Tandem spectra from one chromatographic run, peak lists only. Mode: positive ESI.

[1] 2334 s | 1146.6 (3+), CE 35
strong (>30%): 762.3 763.2 806.3 807.1 835.8 886.0 999.8 1000.7 1035.8 1092.9 1128.8 1181.3 1253.4 1366.4 1439.6 1553.1 1667.7 1766.7 1767.5 1825.2
medium (5-30%): 836.7 943.0 1092.0 1180.3 1438.5 1765.3 1824.5 1912.9

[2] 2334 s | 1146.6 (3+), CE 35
strong (>30%): 763.8 807.7 836.4 1037.2 1826.4
medium (5-30%): 806.8 808.7 827.4 837.0 943.4 944.2 1000.4 1001.1 1036.4 1093.5 1094.3 1187.5 1253.2 1254.1 1367.7 1439.3 1440.2 1554.4 1668.6 1767.6 1768.6 1825.4 1913.9

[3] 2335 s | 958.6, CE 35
strong (>30%): 617.5 914.3
medium (5-30%): 337.2 345.7 537.4 599.5 616.5 633.6 634.7 636.8 640.0 734.1 752.5 777.7 788.1 795.0 796.1 796.7 809.8 817.2 834.9 837.2 912.8 922.0 933.3 936.0 939.4 940.2

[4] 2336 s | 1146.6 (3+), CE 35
strong (>30%): 763.7 807.0 807.9 836.9 943.8 1001.3 1036.5 1093.5 1767.6
medium (5-30%): 762.8 835.9 886.3 942.9 999.8 1000.5 1037.4 1094.2 1129.9 1186.7 1253.3 1367.3 1439.3 1440.5 1553.4 1667.5 1668.5 1824.9 1826.5

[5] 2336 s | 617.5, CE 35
strong (>30%): 599.4
medium (5-30%): 337.4 339.3 505.5 519.3 524.8 525.5 533.5 543.6 581.5
weak (<5%): 335.4 491.4 561.5

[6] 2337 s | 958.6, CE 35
strong (>30%): 617.5 761.4 914.0
medium (5-30%): 337.3 429.3 487.5 561.6 598.8 599.4 639.3 642.6 661.7 727.1 732.5 752.2 756.4 766.2 796.0 796.6 810.5 814.9 823.4 825.2 926.8 940.5 943.0 944.1
weak (<5%): 752.9

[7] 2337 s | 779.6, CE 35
strong (>30%): 617.6 761.3
medium (5-30%): 337.3 353.3 407.5 425.5 481.3 598.6 599.4 617.0 621.0 624.5 638.0 638.6 707.6 719.3 720.4 721.8 725.5 743.7 746.9
weak (<5%): 343.2 511.4 619.8 681.5 698.3 734.7 735.4

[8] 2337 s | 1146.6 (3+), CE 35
strong (>30%): 762.9 805.9 806.8 835.8 943.2 1035.3 1036.3 1092.0 1092.9 1129.0 1253.2 1552.4 1666.5 1767.4 1825.1
medium (5-30%): 834.8 885.3 886.0 886.8 942.3 999.7 1000.6 1186.0 1252.3 1667.6 1766.7 1824.3 1825.9

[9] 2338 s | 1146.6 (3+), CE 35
strong (>30%): 763.7 807.3 808.0 836.4 943.5 1000.3 1036.6 1093.4 1825.4
medium (5-30%): 762.7 806.3 837.3 886.3 1001.3 1037.4 1094.3 1129.3 1186.6 1253.3 1367.2 1439.4 1440.4 1553.4 1667.5 1767.5 1768.5 1824.5 1826.3

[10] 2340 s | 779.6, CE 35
strong (>30%): 617.5 761.3
medium (5-30%): 337.2 341.3 493.1 620.4 638.3 639.5 707.8 721.2 725.8 735.5 743.4 747.2
weak (<5%): 330.0 383.3 517.3 524.8 559.5 595.1 598.6 599.7 637.1 643.4 653.6 655.4 678.0 683.5

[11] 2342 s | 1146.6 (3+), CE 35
strong (>30%): 763.5 806.9 807.6 835.9 836.6 886.5 943.5 1000.4 1036.0 1093.4 1129.3 1253.4 1367.3 1439.3 1553.4 1667.1 1766.4 1767.5 1824.8 1913.4
medium (5-30%): 762.7 942.9 1036.7 1067.4 1186.9 1344.0 1552.4 1825.6

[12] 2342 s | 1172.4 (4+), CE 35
strong (>30%): 1485.2
medium (5-30%): 890.6 938.7 939.5 1067.8 1074.1 1112.6 1114.1 1115.7 1116.8 1131.0 1144.6 1226.9 1275.9 1276.9 1280.3 1301.8 1311.6 1394.5 1395.5 1447.3 1486.0 1502.8 1920.2
weak (<5%): 1031.0 1227.7 1275.1 1301.1

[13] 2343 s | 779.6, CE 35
strong (>30%): 617.6 761.2
medium (5-30%): 245.5 323.1 333.3 481.4 573.3 615.5 616.8 620.5 637.5 638.3 683.9 717.6 725.6 735.3 743.5
weak (<5%): 337.1 343.5 413.2 419.5 425.5 445.7 499.3 599.7 689.7 699.8 745.7

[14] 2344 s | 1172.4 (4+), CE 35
strong (>30%): 1447.1 1484.5 1485.2
medium (5-30%): 938.9 939.6 1042.4 1067.0 1085.3 1109.9 1114.1 1124.7 1131.2 1132.7 1144.9 1186.3 1198.3 1276.7 1281.0 1301.7 1311.2 1394.4 1395.5 1396.3 1414.0 1441.5 1452.6 1479.2 1920.1

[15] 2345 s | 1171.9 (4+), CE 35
strong (>30%): 554.5 823.2 844.4 938.8 994.5 1107.3 1111.3 1113.5 1119.4 1135.4 1910.1
medium (5-30%): 363.3 427.3 615.5 737.8 931.6 1011.8 1018.0 1034.8 1071.6 1143.8 1153.0 1526.0 1569.7 1646.1 1739.2 1944.1
weak (<5%): 825.4

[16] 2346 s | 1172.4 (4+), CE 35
strong (>30%): 1447.1 1485.1
medium (5-30%): 938.7 939.6 1067.5 1072.9 1114.0 1115.3 1116.3 1153.6 1227.0 1228.1 1274.6 1280.3 1302.0 1311.9 1375.6 1376.3 1387.4 1395.2 1396.0 1413.8 1479.3 1485.9 1503.2 1508.9 1602.8 1920.2

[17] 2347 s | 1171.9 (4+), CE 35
strong (>30%): 1115.9 1144.5 1198.2 1375.2 1446.8 1484.6 1846.6
medium (5-30%): 376.6 403.4 780.4 846.6 930.4 937.4 963.2 971.0 1014.6 1049.5 1051.8 1083.5 1115.0 1153.4 1162.7 1235.6 1272.3 1273.8 1412.4 1516.9 1550.8

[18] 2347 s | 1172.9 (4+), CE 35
strong (>30%): 1280.9 1447.5 1485.6
medium (5-30%): 845.4 939.3 1042.5 1114.3 1116.2 1198.5 1227.1 1231.4 1232.3 1275.2 1312.7 1376.1 1395.7 1414.4 1442.1 1448.3 1479.9 1486.5 1921.1 1921.8
weak (<5%): 916.4 1083.3 1085.6 1146.3 1276.6

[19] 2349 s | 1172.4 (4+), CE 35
strong (>30%): 939.6 1395.4 1447.2 1448.1 1485.3 1486.2
medium (5-30%): 845.3 938.8 940.5 947.8 1031.3 1042.5 1114.0 1115.1 1116.0 1116.9 1145.6 1276.3 1280.5 1281.3 1301.7 1394.7 1396.1 1396.9 1414.1 1484.2 1920.5 1921.6

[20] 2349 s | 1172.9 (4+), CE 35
strong (>30%): 939.2 1114.5 1280.7 1395.2 1396.2 1447.5 1485.2 1485.9
medium (5-30%): 845.2 938.5 940.2 1042.4 1067.3 1085.8 1110.0 1116.4 1144.9 1186.8 1227.3 1275.7 1281.5 1301.7 1312.6 1414.1 1479.6 1486.9 1512.3 1921.3

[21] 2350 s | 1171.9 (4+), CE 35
strong (>30%): 1113.6 1484.5 1505.7
medium (5-30%): 521.3 583.4 689.6 715.4 790.3 837.9 892.9 988.8 1011.9 1041.5 1525.8

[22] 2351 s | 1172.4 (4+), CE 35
strong (>30%): 939.2 1396.0 1447.6 1485.3 1486.3
medium (5-30%): 845.3 938.3 940.0 1067.4 1112.8 1114.1 1115.9 1116.6 1144.9 1227.4 1279.8 1280.9 1281.6 1312.3 1394.6 1395.2 1414.5 1446.6 1448.4 1483.2 1484.1 1920.5 1921.5

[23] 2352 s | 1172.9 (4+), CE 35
strong (>30%): 1395.9 1485.6
medium (5-30%): 845.5 938.7 939.5 953.0 1031.3 1081.5 1110.1 1114.4 1116.6 1145.1 1198.9 1227.5 1228.2 1280.0 1280.6 1281.4 1341.5 1376.5 1395.0 1396.7 1414.5 1446.8 1447.4 1448.1 1486.4 1920.8

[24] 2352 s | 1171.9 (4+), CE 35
strong (>30%): 797.2 852.5 1014.9 1026.4 1031.6 1034.4 1153.3 1311.2
medium (5-30%): 454.4 474.5 563.6 566.1 795.5 843.3 846.5 993.1 1130.9 1135.6 1144.7 1330.4 1516.0 1938.8

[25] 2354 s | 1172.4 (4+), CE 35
strong (>30%): 939.3 1447.6 1484.7 1485.8
medium (5-30%): 845.3 938.2 947.8 1031.2 1042.1 1067.7 1114.1 1116.1 1117.0 1227.0 1275.9 1280.0 1280.6 1281.4 1376.2 1394.8 1395.6 1396.3 1414.1 1446.8 1448.5 1483.8 1920.7 1921.4

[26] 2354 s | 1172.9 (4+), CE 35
strong (>30%): 939.2 1448.0 1485.7
medium (5-30%): 845.3 940.0 1031.6 1067.3 1081.2 1110.2 1114.3 1116.1 1116.8 1145.5 1182.4 1198.3 1223.4 1226.9 1227.9 1280.3 1281.0 1376.1 1394.8 1395.8 1414.2 1447.3 1449.3 1479.7 1920.6

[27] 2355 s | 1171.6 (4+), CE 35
strong (>30%): 498.5 885.9 1113.6 1115.1 1143.5 1153.8 1270.6 1274.1 1372.4 1483.6
medium (5-30%): 844.3 845.2 861.3 990.8 1009.7 1069.6 1103.8 1115.9 1126.2 1135.3 1484.7 1732.4 1946.2
weak (<5%): 553.3

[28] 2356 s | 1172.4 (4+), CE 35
strong (>30%): 939.5 1280.6 1395.5 1447.0 1447.7 1485.0 1485.9
medium (5-30%): 845.4 938.6 948.5 1042.5 1113.8 1115.6 1116.6 1145.1 1227.2 1276.3 1279.3 1376.5 1394.6 1396.6 1413.7 1414.6 1448.3 1483.4 1486.7 1920.9 1921.7

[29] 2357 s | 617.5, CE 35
strong (>30%): 599.4
medium (5-30%): 337.3 339.4 505.3 519.5 525.5 533.5 543.5
weak (<5%): 335.3 491.4 507.6 547.4 561.5 581.5

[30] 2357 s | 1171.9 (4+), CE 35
strong (>30%): 842.1 871.6 1008.7 1042.3 1227.2 1230.9 1484.5 1755.7
medium (5-30%): 371.4 605.1 759.7 846.5 869.1 915.4 1023.5 1054.3 1084.5 1115.7 1144.6 1153.6 1450.4

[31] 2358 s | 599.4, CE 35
strong (>30%): 507.5 508.4 582.4
medium (5-30%): 221.1 222.2 441.4 442.5 525.5 539.4 540.3 541.3 543.5 544.4 564.2 581.6
weak (<5%): 365.3 378.4 391.3 416.4 493.7 494.5 526.6

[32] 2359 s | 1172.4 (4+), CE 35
strong (>30%): 1280.4 1395.8 1447.1 1484.9 1485.8
medium (5-30%): 845.3 938.6 939.2 947.3 952.5 1041.7 1042.5 1067.5 1081.3 1085.2 1198.2 1231.8 1275.7 1281.7 1295.4 1300.7 1370.3 1394.7 1413.3 1414.0 1446.5 1695.7 1920.4

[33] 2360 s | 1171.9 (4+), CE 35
strong (>30%): 1085.5 1153.5 1501.4 1845.7
medium (5-30%): 399.1 435.1 500.4 719.2 755.5 925.6 1009.7 1015.5 1023.8 1113.3 1121.7 1125.6 1135.1 1188.3 1285.6 1737.9 1800.3 1919.9
weak (<5%): 404.7

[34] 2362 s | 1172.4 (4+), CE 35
strong (>30%): 938.7 1447.2 1485.2
medium (5-30%): 891.5 1041.4 1067.5 1085.9 1116.1 1144.9 1197.5 1198.6 1219.1 1227.4 1231.5 1257.3 1279.8 1280.5 1281.1 1312.5 1395.2 1396.2 1413.9 1414.7 1479.5 1486.1 1739.9 1846.4 1920.9

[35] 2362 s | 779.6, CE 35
strong (>30%): 617.4 761.4
medium (5-30%): 271.2 407.4 409.3 451.2 519.3 523.2 561.3 581.4 615.6 620.8 628.3 638.7 697.6 718.0 719.6 725.4 735.7 743.2 760.7
weak (<5%): 381.6 385.5 437.6 607.3 637.2 653.8 707.5

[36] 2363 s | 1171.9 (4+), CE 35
strong (>30%): 845.3 912.7 973.1 1039.6 1079.6 1145.3 1153.6 1225.4 1274.3 1310.5 1311.6 1394.0 1440.3 1446.2 1449.6 1484.5
medium (5-30%): 706.4 726.1 773.6 877.7 923.1 1009.0 1031.6 1116.3 1120.1 1456.6 1485.3 1918.6

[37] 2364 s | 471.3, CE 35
strong (>30%): 309.2 417.3 435.3 453.2
medium (5-30%): 183.1 201.2 215.3 217.1 218.1 233.2 235.3 241.1 289.3 307.3 310.3 325.2 337.2 343.3 351.3 361.3 379.3 393.2 399.2 405.3 418.2 430.0 436.3 454.3

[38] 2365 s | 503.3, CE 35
strong (>30%): 361.3
medium (5-30%): 485.3

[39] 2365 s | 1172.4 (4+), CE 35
strong (>30%): 938.6 1280.5 1395.7 1447.2 1484.5 1485.3
medium (5-30%): 490.5 638.9 839.6 939.6 948.2 970.8 1042.2 1068.6 1077.6 1086.2 1153.4 1275.2 1276.2 1312.8 1342.0 1388.5 1394.8 1414.3 1503.9 1512.4 1695.2 1846.7

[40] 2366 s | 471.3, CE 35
strong (>30%): 309.3 417.2 435.3 453.2
medium (5-30%): 217.2 233.2 235.2 259.2 277.2 307.3 310.4 319.3 325.3 337.3 343.2 351.4 361.3 379.3 393.1 399.4 418.3 454.4
weak (<5%): 161.1 183.2 215.3 218.3 236.3 363.4

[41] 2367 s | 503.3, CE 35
strong (>30%): 361.2
weak (<5%): 269.3 485.3

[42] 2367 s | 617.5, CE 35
strong (>30%): 599.4
medium (5-30%): 335.3 337.3 339.4 505.5 519.4 525.6 533.5 543.6
weak (<5%): 491.5 507.5 525.0 561.4 581.7

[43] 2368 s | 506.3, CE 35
strong (>30%): 327.1 471.2 487.7 488.7
medium (5-30%): 235.3 309.3 326.3 362.3 363.3 364.4
weak (<5%): 431.9

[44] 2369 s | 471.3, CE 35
strong (>30%): 309.3 417.3 435.3 453.2
medium (5-30%): 161.1 201.1 217.2 235.3 277.3 289.3 307.2 310.4 319.3 325.3 337.2 343.2 351.3 361.3 379.2 393.3 399.3 405.3 418.3 436.3 454.3
weak (<5%): 215.2 218.2 301.4

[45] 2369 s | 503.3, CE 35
strong (>30%): 361.3
weak (<5%): 269.3 485.3

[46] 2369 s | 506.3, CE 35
strong (>30%): 327.0 471.2 488.6
medium (5-30%): 235.3 309.4 363.3 364.3 487.5
weak (<5%): 217.2 362.3

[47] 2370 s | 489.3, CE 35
strong (>30%): 471.3
medium (5-30%): 235.2 313.2 337.6 417.2 453.3
weak (<5%): 184.2 217.2 309.2 327.2 340.2 397.3 399.1 418.0 479.7

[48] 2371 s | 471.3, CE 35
strong (>30%): 309.3 417.3 435.3 453.3
medium (5-30%): 215.2 217.2 218.2 233.1 235.1 259.2 277.3 301.3 307.2 310.3 319.4 325.3 343.3 351.2 361.4 379.2 393.2 399.3 418.3 436.3 454.3
weak (<5%): 201.2 289.3 337.3

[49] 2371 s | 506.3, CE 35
strong (>30%): 327.1 471.2 488.5
medium (5-30%): 235.2 309.2 326.4 363.3 364.2 487.4
weak (<5%): 361.4 362.4 425.1

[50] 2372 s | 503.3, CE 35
strong (>30%): 361.3
medium (5-30%): 485.2

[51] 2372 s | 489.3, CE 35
strong (>30%): 471.3
medium (5-30%): 235.3 326.9 397.3 417.4 453.2 461.1
weak (<5%): 217.1 252.5 309.3 313.4 338.2 361.4 379.2 401.1 408.4 418.2 432.5 433.3 443.0 444.0 480.3 489.0

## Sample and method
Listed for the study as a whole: Physcomitrium patens, blank sample
Instrument: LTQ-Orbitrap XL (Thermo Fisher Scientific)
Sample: treatment: 15N treatment; tissue: gametophore; strain: Gransden
Study: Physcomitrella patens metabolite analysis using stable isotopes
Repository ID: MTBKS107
